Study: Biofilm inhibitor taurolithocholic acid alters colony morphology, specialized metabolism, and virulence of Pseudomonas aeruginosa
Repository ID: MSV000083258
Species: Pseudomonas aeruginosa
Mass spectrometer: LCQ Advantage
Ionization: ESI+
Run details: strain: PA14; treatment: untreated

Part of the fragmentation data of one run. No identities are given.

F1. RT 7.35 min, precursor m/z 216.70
110.80, 17 / 113.43, 25 / 159.69, 17 / 160.96, 55 / 174.33, 3 / 178.98, 34 / 184.20, 24 / 198.20, 100 / 198.86, 32 / 199.73, 54 / 202.46, 42 / 216.88, 74

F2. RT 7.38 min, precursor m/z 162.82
54.78, 3 / 84.72, 3 / 104.77, 7 / 105.43, 2 / 106.76, 33 / 116.60, 7 / 118.75, 6 / 119.63, 1 / 120.78, 4 / 133.27, 2 / 134.66, 7 / 144.77, 10 / 147.77, 7 / 148.47, 17 / 149.19, 2 / 162.76, 100

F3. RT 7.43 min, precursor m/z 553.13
211.51, 10 / 228.81, 5 / 266.92, 4 / 308.05, 6 / 324.95, 100 / 325.91, 34 / 342.86, 60 / 343.62, 5 / 376.99, 6 / 421.93, 5 / 439.92, 41 / 468.48, 5 / 472.30, 4 / 483.81, 5 / 535.09, 7 / 535.95, 13 / 538.19, 5 / 553.00, 92

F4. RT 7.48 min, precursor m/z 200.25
110.77, 23 / 111.50, 28 / 114.49, 18 / 123.66, 12 / 126.80, 19 / 141.73, 37 / 146.48, 26 / 164.03, 36 / 168.31, 22 / 171.64, 9 / 172.46, 100 / 182.28, 89 / 182.90, 76 / 187.50, 65

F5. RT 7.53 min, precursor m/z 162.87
54.72, 13 / 88.75, 31 / 100.62, 20 / 104.74, 14 / 106.69, 62 / 118.68, 15 / 130.85, 14 / 133.75, 6 / 134.74, 11 / 136.60, 14 / 144.92, 44 / 148.39, 30 / 149.66, 9 / 162.81, 100

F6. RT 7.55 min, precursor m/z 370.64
146.73, 18 / 240.50, 27 / 258.70, 14 / 284.49, 6 / 289.74, 13 / 310.90, 14 / 315.00, 13 / 322.41, 6 / 326.37, 2 / 340.47, 8 / 342.59, 19 / 352.84, 15 / 354.78, 100

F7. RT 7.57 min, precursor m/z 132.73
72.75, 35 / 84.47, 16 / 85.65, 29 / 91.87, 20 / 100.86, 76 / 103.49, 52 / 104.80, 38 / 114.49, 6 / 117.83, 37 / 118.63, 100 / 132.86, 52

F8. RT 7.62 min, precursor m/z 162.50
88.71, 40 / 93.61, 23 / 94.21, 5 / 100.57, 35 / 104.47, 9 / 105.07, 10 / 106.03, 15 / 106.71, 100 / 115.83, 8 / 116.69, 16 / 118.77, 44 / 120.74, 18 / 129.65, 26 / 130.76, 30 / 131.74, 9 / 144.79, 70 / 148.37, 57

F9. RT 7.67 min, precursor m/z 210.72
69.48, 15 / 84.44, 10 / 123.04, 15 / 127.53, 9 / 148.78, 100 / 150.04, 15 / 154.77, 12 / 164.76, 16 / 165.70, 3 / 174.75, 5 / 177.38, 14 / 181.72, 9 / 192.66, 19 / 193.67, 34 / 195.46, 15 / 196.59, 10 / 210.96, 38

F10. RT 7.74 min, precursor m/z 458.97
132.65, 5 / 196.78, 22 / 220.93, 17 / 262.81, 23 / 293.61, 2 / 350.64, 6 / 360.00, 100 / 363.97, 15 / 398.53, 12 / 422.93, 5 / 440.96, 3 / 458.99, 5

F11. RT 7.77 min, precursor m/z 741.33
229.12, 2 / 364.81, 13 / 480.15, 3 / 484.31, 5 / 485.15, 3 / 485.96, 2 / 493.99, 6 / 496.93, 5 / 512.07, 47 / 512.96, 7 / 559.25, 2 / 568.45, 2 / 594.03, 2 / 608.99, 3 / 694.97, 6 / 723.13, 5 / 724.14, 37 / 741.13, 100

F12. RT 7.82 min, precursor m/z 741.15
211.03, 2 / 212.15, 3 / 336.75, 9 / 364.92, 7 / 440.25, 2 / 466.10, 3 / 467.17, 6 / 483.73, 4 / 493.97, 4 / 496.92, 11 / 512.05, 46 / 609.42, 3 / 626.77, 4 / 678.27, 3 / 706.51, 2 / 723.48, 4 / 724.14, 69 / 741.10, 100

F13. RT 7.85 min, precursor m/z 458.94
196.75, 42 / 234.96, 6 / 239.12, 5 / 262.80, 47 / 293.96, 3 / 359.99, 100 / 394.97, 9 / 397.96, 5 / 430.76, 6 / 440.72, 4 / 458.56, 16

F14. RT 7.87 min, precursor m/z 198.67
110.75, 34 / 134.92, 8 / 152.72, 21 / 164.82, 6 / 166.58, 100 / 176.35, 19 / 180.07, 85 / 180.74, 46 / 184.37, 35 / 195.73, 21 / 196.68, 5 / 198.36, 70

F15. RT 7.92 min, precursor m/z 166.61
104.75, 100 / 106.79, 15 / 112.71, 7 / 119.85, 83 / 130.30, 12 / 133.59, 35 / 134.38, 56 / 138.69, 61 / 147.96, 19 / 148.75, 58 / 149.65, 71 / 150.25, 7 / 151.07, 38 / 152.39, 96 / 166.72, 56

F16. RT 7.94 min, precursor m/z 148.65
102.62, 12 / 104.77, 9 / 106.71, 5 / 116.47, 100 / 118.66, 2 / 120.77, 11 / 121.68, 7 / 129.57, 8 / 130.89, 8 / 132.84, 13 / 134.52, 33 / 138.73, 8 / 146.78, 7 / 148.78, 32

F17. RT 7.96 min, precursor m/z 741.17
229.75, 3 / 254.57, 1 / 336.94, 2 / 365.16, 3 / 423.88, 7 / 440.02, 4 / 475.77, 3 / 479.85, 3 / 484.04, 16 / 496.69, 3 / 511.99, 74 / 551.12, 3 / 594.21, 12 / 608.97, 4 / 626.99, 3 / 694.95, 6 / 724.13, 63 / 741.19, 100

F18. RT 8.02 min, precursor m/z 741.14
229.85, 6 / 312.94, 3 / 357.66, 3 / 386.62, 4 / 439.89, 5 / 466.95, 5 / 483.97, 27 / 496.95, 7 / 512.02, 73 / 558.93, 3 / 593.99, 7 / 609.31, 5 / 627.10, 5 / 706.35, 5 / 722.32, 3 / 723.13, 5 / 724.18, 100 / 741.18, 89

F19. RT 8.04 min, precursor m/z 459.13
168.53, 2 / 195.34, 4 / 196.17, 5 / 196.79, 39 / 262.82, 36 / 293.66, 9 / 352.38, 3 / 359.97, 100 / 440.90, 10 / 458.91, 9

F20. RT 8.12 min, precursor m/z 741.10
229.95, 6 / 336.92, 2 / 364.87, 4 / 379.38, 4 / 424.94, 8 / 439.04, 3 / 439.81, 4 / 466.91, 2 / 479.16, 2 / 484.15, 8 / 496.96, 5 / 512.00, 93 / 594.02, 12 / 705.89, 4 / 723.03, 10 / 724.13, 98 / 735.94, 3 / 741.11, 100

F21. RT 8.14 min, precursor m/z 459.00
154.92, 4 / 168.24, 1 / 195.42, 1 / 196.56, 23 / 247.92, 2 / 256.75, 6 / 260.47, 3 / 262.95, 30 / 312.01, 2 / 359.27, 2 / 359.97, 100 / 369.46, 5 / 382.46, 2 / 403.67, 1 / 412.78, 7 / 430.06, 5 / 440.59, 12

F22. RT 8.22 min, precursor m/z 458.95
140.12, 1 / 168.75, 2 / 195.60, 6 / 196.75, 25 / 262.85, 22 / 294.04, 5 / 359.88, 100 / 408.66, 1 / 433.11, 3

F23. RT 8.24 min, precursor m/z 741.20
230.00, 3 / 256.52, 3 / 336.56, 2 / 342.07, 2 / 342.79, 2 / 364.86, 8 / 438.94, 7 / 439.81, 5 / 467.24, 3 / 484.07, 9 / 494.09, 7 / 497.04, 7 / 512.02, 100 / 594.12, 21 / 609.34, 2 / 723.47, 11 / 724.18, 68 / 741.20, 94

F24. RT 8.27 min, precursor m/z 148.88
85.23, 3 / 91.84, 3 / 116.56, 91 / 120.72, 7 / 134.50, 54 / 138.79, 9 / 148.82, 100

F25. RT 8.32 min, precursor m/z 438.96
182.23, 2 / 210.11, 2 / 210.75, 34 / 226.84, 2 / 228.91, 12 / 295.40, 7 / 323.80, 100 / 325.94, 33 / 333.96, 5 / 341.84, 1 / 420.82, 2 / 430.04, 14 / 438.91, 9

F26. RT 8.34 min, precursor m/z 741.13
229.65, 2 / 268.06, 2 / 357.90, 3 / 365.08, 9 / 374.89, 3 / 424.89, 2 / 439.12, 2 / 484.13, 9 / 493.82, 5 / 496.83, 12 / 511.99, 61 / 576.87, 1 / 581.19, 7 / 627.22, 8 / 636.73, 2 / 724.03, 43 / 726.75, 4 / 741.16, 100

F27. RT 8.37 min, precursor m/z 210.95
69.79, 7 / 85.96, 1 / 104.83, 2 / 122.88, 1 / 148.71, 14 / 164.75, 2 / 166.01, 4 / 177.66, 2 / 178.36, 2 / 182.85, 21 / 183.81, 2 / 192.59, 3 / 193.95, 5 / 194.95, 1 / 210.87, 100

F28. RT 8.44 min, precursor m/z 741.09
239.81, 2 / 267.92, 7 / 337.04, 9 / 364.91, 6 / 415.05, 4 / 425.06, 5 / 439.79, 4 / 467.10, 8 / 483.92, 6 / 496.94, 23 / 512.06, 100 / 593.91, 13 / 604.46, 5 / 609.17, 2 / 651.60, 11 / 723.03, 10 / 724.15, 75 / 741.13, 95

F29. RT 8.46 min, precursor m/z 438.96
166.79, 2 / 182.81, 7 / 210.73, 36 / 226.95, 3 / 228.73, 18 / 296.02, 3 / 323.08, 5 / 323.87, 100 / 325.85, 39 / 341.58, 11 / 377.61, 1 / 438.88, 23

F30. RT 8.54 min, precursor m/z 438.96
182.50, 3 / 210.66, 34 / 228.87, 6 / 323.84, 100 / 325.91, 30 / 362.81, 3 / 392.89, 2 / 420.42, 2 / 421.30, 1 / 429.24, 5 / 430.42, 3 / 438.66, 5

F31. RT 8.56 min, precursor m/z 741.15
229.85, 6 / 357.94, 1 / 372.22, 2 / 398.84, 4 / 439.68, 2 / 466.95, 6 / 479.84, 1 / 484.12, 8 / 497.09, 12 / 512.01, 41 / 594.25, 3 / 608.89, 6 / 626.95, 1 / 706.08, 1 / 723.14, 2 / 724.16, 41 / 741.19, 100

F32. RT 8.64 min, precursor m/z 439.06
182.80, 6 / 209.36, 8 / 210.73, 16 / 228.88, 37 / 307.84, 6 / 323.76, 100 / 325.35, 4 / 325.99, 55 / 375.46, 4 / 439.02, 17

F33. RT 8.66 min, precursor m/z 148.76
58.80, 7 / 69.78, 9 / 72.88, 24 / 102.46, 11 / 115.34, 16 / 116.60, 98 / 117.21, 4 / 120.89, 5 / 134.44, 24 / 136.44, 8 / 138.74, 13 / 148.86, 100

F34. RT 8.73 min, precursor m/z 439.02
125.56, 3 / 182.69, 8 / 198.57, 5 / 210.80, 14 / 228.02, 4 / 228.83, 20 / 323.08, 8 / 323.94, 100 / 325.90, 42 / 354.50, 8 / 387.02, 7 / 420.83, 7 / 421.99, 2 / 439.01, 28

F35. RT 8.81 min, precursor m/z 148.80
101.99, 16 / 104.79, 7 / 116.58, 100 / 120.11, 17 / 124.77, 6 / 133.72, 4 / 134.39, 4 / 148.87, 60

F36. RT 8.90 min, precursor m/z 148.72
92.79, 24 / 101.97, 7 / 102.60, 5 / 115.70, 17 / 116.49, 100 / 120.79, 11 / 130.11, 29 / 131.33, 2 / 134.56, 26 / 138.55, 26 / 148.90, 81

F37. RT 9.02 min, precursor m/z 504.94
300.58, 14 / 312.36, 100 / 328.10, 37 / 329.88, 23 / 344.52, 5 / 411.89, 24 / 445.03, 11 / 468.15, 11 / 475.24, 10 / 490.84, 10 / 505.14, 7

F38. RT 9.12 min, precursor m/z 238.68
110.62, 9 / 115.81, 5 / 136.38, 20 / 137.00, 26 / 162.22, 12 / 162.83, 100 / 183.16, 7 / 192.57, 8 / 221.06, 11 / 223.70, 13 / 238.46, 12

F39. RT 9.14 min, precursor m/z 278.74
148.27, 7 / 148.91, 52 / 166.69, 14 / 180.59, 2 / 189.17, 2 / 201.50, 7 / 203.53, 32 / 204.51, 100 / 222.57, 3 / 232.76, 2 / 248.29, 10 / 261.29, 2 / 278.81, 7

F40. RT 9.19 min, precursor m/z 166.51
69.81, 11 / 96.16, 16 / 104.80, 10 / 108.92, 10 / 109.99, 17 / 120.99, 6 / 122.83, 9 / 134.59, 34 / 135.27, 5 / 136.77, 15 / 137.52, 12 / 138.90, 16 / 147.62, 5 / 148.80, 100 / 149.57, 15 / 150.55, 5 / 152.39, 52 / 166.87, 69

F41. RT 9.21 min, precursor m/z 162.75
88.47, 31 / 105.96, 3 / 106.65, 100 / 108.79, 3 / 116.13, 3 / 116.75, 4 / 118.76, 14 / 130.68, 24 / 134.66, 16 / 137.80, 6 / 144.79, 16 / 148.56, 14 / 162.83, 63

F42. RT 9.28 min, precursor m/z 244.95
119.87, 12 / 146.67, 2 / 181.15, 1 / 216.74, 14 / 217.93, 2 / 244.91, 100

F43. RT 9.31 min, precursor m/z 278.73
148.77, 99 / 162.83, 4 / 166.55, 11 / 198.09, 2 / 203.14, 10 / 204.42, 100 / 212.76, 6 / 219.57, 1 / 222.87, 8 / 243.20, 5 / 248.86, 3 / 250.04, 3 / 250.71, 3 / 260.01, 3 / 261.82, 2 / 263.62, 2 / 267.23, 4 / 270.71, 5

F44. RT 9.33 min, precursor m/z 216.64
69.84, 10 / 82.56, 6 / 99.37, 10 / 110.59, 21 / 117.66, 9 / 120.80, 12 / 132.78, 8 / 142.67, 14 / 146.18, 6 / 146.91, 28 / 154.58, 18 / 172.39, 37 / 174.81, 11 / 184.63, 3 / 197.73, 4 / 198.68, 100 / 216.96, 76

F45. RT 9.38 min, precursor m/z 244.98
69.60, 9 / 70.79, 1 / 119.86, 10 / 199.76, 4 / 201.10, 1 / 216.78, 22 / 218.21, 1 / 226.73, 1 / 244.87, 100

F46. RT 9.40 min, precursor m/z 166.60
93.97, 5 / 94.72, 10 / 104.84, 16 / 106.75, 7 / 120.60, 41 / 134.64, 88 / 138.58, 31 / 147.82, 9 / 148.80, 71 / 149.42, 3 / 152.38, 91 / 166.90, 100

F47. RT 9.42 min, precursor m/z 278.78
148.89, 84 / 149.54, 3 / 194.82, 2 / 202.47, 14 / 203.64, 27 / 204.48, 100 / 222.73, 12 / 232.76, 5 / 246.47, 2 / 249.52, 3 / 260.71, 7 / 268.55, 2 / 278.59, 15

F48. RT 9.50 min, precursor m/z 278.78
148.15, 2 / 148.85, 85 / 166.73, 11 / 199.09, 5 / 200.99, 9 / 201.68, 1 / 203.40, 4 / 204.53, 100 / 222.61, 27 / 231.49, 1 / 249.77, 4 / 250.40, 2 / 255.52, 4 / 260.08, 2 / 264.39, 3

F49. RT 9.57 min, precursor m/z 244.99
69.78, 8 / 119.87, 17 / 121.03, 1 / 216.77, 19 / 227.76, 1 / 244.88, 100

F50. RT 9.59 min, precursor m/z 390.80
112.45, 6 / 148.92, 100 / 166.64, 40 / 254.93, 2 / 257.97, 2 / 260.54, 11 / 277.60, 3 / 278.70, 53 / 315.34, 1 / 328.92, 8 / 346.14, 2 / 357.86, 2 / 391.10, 4

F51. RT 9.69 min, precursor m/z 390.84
111.99, 4 / 112.66, 3 / 148.90, 100 / 166.03, 7 / 166.69, 67 / 260.43, 19 / 274.67, 3 / 276.27, 3 / 277.88, 3 / 278.67, 96 / 298.49, 3 / 328.89, 3 / 346.64, 3 / 354.80, 3 / 358.63, 4 / 372.90, 2 / 384.30, 4 / 390.76, 4

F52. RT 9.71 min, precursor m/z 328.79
176.31, 17 / 244.79, 5 / 250.49, 4 / 251.83, 7 / 252.66, 3 / 256.71, 11 / 282.97, 10 / 295.92, 3 / 299.20, 3 / 300.41, 100 / 313.22, 8 / 314.47, 19 / 315.48, 3 / 317.00, 8 / 317.83, 13 / 318.52, 25 / 328.93, 38

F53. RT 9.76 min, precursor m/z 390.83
112.69, 5 / 121.23, 4 / 148.96, 100 / 149.58, 2 / 162.81, 2 / 166.64, 46 / 257.15, 1 / 260.10, 13 / 260.79, 4 / 278.01, 18 / 278.74, 62 / 328.95, 3 / 344.91, 1 / 358.87, 3

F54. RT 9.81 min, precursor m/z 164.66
92.95, 11 / 94.83, 5 / 104.73, 7 / 108.93, 7 / 117.52, 27 / 120.67, 23 / 131.66, 13 / 132.76, 100 / 133.65, 17 / 146.83, 4 / 147.68, 5 / 148.91, 14 / 149.65, 44 / 150.53, 62 / 164.64, 12

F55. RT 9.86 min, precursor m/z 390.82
112.43, 7 / 142.37, 2 / 147.81, 1 / 148.95, 100 / 166.62, 51 / 180.84, 2 / 260.40, 28 / 278.05, 4 / 278.68, 82 / 327.08, 1 / 381.32, 6 / 390.98, 4

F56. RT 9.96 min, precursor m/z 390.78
111.88, 4 / 148.27, 1 / 148.90, 100 / 166.63, 51 / 260.18, 13 / 277.77, 1 / 278.70, 52 / 313.51, 2 / 328.75, 1 / 333.32, 2 / 345.21, 1 / 373.55, 3

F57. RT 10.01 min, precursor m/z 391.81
112.63, 5 / 148.30, 8 / 148.91, 87 / 149.81, 9 / 166.07, 4 / 166.69, 57 / 167.88, 4 / 180.66, 2 / 243.68, 2 / 257.93, 1 / 259.80, 8 / 260.42, 31 / 261.05, 2 / 278.70, 100 / 279.67, 11 / 331.60, 4 / 362.37, 2 / 391.95, 1

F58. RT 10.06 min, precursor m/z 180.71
105.18, 18 / 119.75, 9 / 122.96, 32 / 148.02, 5 / 148.95, 8 / 161.65, 9 / 162.77, 100 / 166.48, 2 / 178.38, 1 / 180.78, 5

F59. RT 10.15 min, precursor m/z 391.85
112.59, 4 / 148.89, 100 / 149.61, 4 / 164.87, 3 / 166.67, 56 / 180.39, 3 / 254.98, 2 / 256.59, 2 / 259.57, 7 / 260.40, 23 / 278.02, 6 / 278.68, 67 / 279.68, 2 / 298.85, 3 / 347.62, 2 / 363.22, 1 / 368.88, 2 / 392.06, 2

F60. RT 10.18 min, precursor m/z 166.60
104.84, 40 / 106.66, 20 / 119.40, 2 / 120.19, 23 / 122.75, 12 / 124.88, 13 / 131.63, 5 / 133.62, 11 / 134.55, 31 / 136.99, 21 / 147.50, 21 / 148.89, 100 / 151.40, 10 / 152.64, 52 / 166.96, 34
